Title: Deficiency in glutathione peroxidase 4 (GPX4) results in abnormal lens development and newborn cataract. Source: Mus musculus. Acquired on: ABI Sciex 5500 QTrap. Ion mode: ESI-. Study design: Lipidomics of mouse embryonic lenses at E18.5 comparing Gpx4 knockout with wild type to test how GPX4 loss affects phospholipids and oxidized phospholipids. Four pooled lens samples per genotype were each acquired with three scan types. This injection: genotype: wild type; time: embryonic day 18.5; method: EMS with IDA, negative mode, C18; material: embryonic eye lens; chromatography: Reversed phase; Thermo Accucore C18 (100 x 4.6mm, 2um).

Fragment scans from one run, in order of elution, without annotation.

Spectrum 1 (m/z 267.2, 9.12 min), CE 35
150.2 12
158.3 11
162.5 10
164.7 15
170.4 11
178.3 20
182.5 22
198.4 23
199.1 9
202.3 30
203.5 12
206.3 56
222.6 47
226.4 60
238.4 21
246.3 100
248.7 11
267.3 14

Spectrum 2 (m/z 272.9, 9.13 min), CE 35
142.3 12
148.5 12
154.3 12
168.4 37
170.4 34
186.4 9
188.4 19
192.3 14
198.2 29
204.3 30
208.4 40
212.2 11
224.4 10
226.6 18
228.5 29
232.4 100
252.4 85
257.9 12

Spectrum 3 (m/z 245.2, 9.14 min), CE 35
110.2 6
120.2 20
136.2 15
154.1 10
160.4 45
176.5 10
178.2 34
180.5 69
184.0 2
198.6 9
202.2 4
204.4 100
216.3 11
216.8 4
224.3 35
245.0 60

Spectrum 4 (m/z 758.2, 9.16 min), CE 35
300.2 63
353.5 54
355.5 59
383.2 41
420.4 51
422.4 44
467.5 44
488.4 56
489.6 44
559.1 49
590.8 66
617.8 51
637.7 41
652.1 49
657.7 68
677.5 100
697.7 44
757.8 90

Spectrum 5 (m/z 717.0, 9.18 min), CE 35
360.4 22
374.6 19
384.4 25
412.5 19
424.5 17
432.4 28
442.3 19
448.4 17
468.4 21
528.5 17
532.5 31
552.6 32
572.5 29
636.6 41
656.7 27
676.7 22
696.7 27
716.7 100

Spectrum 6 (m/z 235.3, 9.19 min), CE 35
128.4 5
130.1 7
147.4 13
150.4 21
162.5 5
166.2 22
170.4 25
171.3 15
172.2 9
186.3 8
190.7 9
194.4 47
206.4 16
214.4 100
215.0 6
215.6 5
216.3 12
235.3 21

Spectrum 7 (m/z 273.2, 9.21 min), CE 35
148.3 26
168.3 18
170.3 47
182.3 19
184.2 31
188.5 65
192.4 22
204.4 55
208.6 63
212.4 78
224.4 35
226.6 30
227.1 19
228.7 60
232.4 100
252.2 16
252.5 47
273.1 24

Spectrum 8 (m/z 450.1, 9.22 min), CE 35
171.2 10
192.6 100
212.4 17
277.3 9
283.0 6
297.2 5
305.3 17
325.5 7
327.1 6
335.3 7
343.4 8
349.4 10
350.4 6
369.4 16
389.4 12
405.6 8
409.6 7
429.3 19

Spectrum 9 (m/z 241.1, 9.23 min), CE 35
109.9 14
116.4 47
130.4 9
132.4 59
136.3 28
148.5 27
152.4 22
154.3 31
156.3 21
158.4 13
180.2 17
190.5 12
192.4 23
194.3 17
196.3 39
196.9 22
200.4 37
220.4 100

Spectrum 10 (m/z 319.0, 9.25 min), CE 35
166.4 7
168.3 7
174.3 7
194.4 33
202.2 6
214.4 46
218.6 13
230.6 10
232.3 28
234.2 28
238.5 11
252.4 13
254.5 15
258.4 24
278.3 57
298.4 100
299.1 17
300.6 12

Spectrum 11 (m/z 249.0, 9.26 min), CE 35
112.3 6
116.2 12
140.3 11
144.3 6
144.8 12
160.2 21
164.3 25
165.0 4
181.2 2
184.4 9
188.2 9
191.5 8
202.1 12
204.5 9
208.3 7
220.3 5
228.4 100
249.3 37

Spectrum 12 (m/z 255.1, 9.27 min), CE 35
104.3 12
128.4 10
142.3 30
144.3 21
152.3 29
158.1 15
164.1 11
166.3 13
170.3 100
172.4 11
186.3 24
192.7 21
194.4 67
210.9 20
214.4 79
226.3 22
234.4 67
255.5 18
